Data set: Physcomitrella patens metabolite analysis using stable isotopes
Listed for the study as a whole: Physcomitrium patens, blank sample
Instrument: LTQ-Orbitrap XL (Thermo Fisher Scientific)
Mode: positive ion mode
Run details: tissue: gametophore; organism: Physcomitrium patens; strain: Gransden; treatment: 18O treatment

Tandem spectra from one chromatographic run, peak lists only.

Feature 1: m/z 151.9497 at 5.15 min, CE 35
(108.0007, 10000) (109.9932, 3394) (111.0302, 7231) (128.9367, 514) (130.9279, 406)
(140.1588, 353)

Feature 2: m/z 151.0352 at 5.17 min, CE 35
(110.0552, 10000) (127.9186, 427)

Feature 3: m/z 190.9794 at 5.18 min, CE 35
(149.9455, 10000)

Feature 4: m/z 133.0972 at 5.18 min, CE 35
(115.0191, 10000) (116.0538, 5874)

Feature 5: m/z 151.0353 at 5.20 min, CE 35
(110.0734, 10000) (127.9624, 434)

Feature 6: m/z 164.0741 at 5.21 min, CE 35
(102.0439, 10000)

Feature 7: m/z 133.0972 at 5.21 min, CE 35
(115.0565, 10000) (116.0485, 6113)

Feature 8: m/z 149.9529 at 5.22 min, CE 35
(105.9681, 10000) (132.1053, 356)

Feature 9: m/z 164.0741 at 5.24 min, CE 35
(56.0640, 3354) (74.0314, 10000) (83.9823, 2006) (102.9868, 792) (106.9899, 475)
(108.1440, 620) (114.0916, 425) (115.0213, 569) (116.0220, 396) (119.9652, 419)
(134.1435, 465) (136.0472, 1804) (145.9382, 3542) (154.8499, 1216)

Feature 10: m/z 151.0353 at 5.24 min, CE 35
(110.0285, 10000) (127.9777, 452)

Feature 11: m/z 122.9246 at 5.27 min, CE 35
(56.0790, 2386) (56.9549, 839) (82.0927, 10000) (84.9447, 883) (88.0097, 800)
(95.0584, 6719) (96.0109, 2993) (105.0966, 541) (112.1333, 2288) (113.9901, 1312)
(115.1371, 2515)

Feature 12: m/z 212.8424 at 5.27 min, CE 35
(72.0942, 974) (99.0293, 1227) (108.9457, 533) (123.9660, 791) (124.9259, 304)
(127.1144, 901) (137.0558, 648) (143.0043, 652) (154.9276, 563) (167.0489, 1782)
(168.8759, 672) (172.0407, 531) (195.1850, 10000)
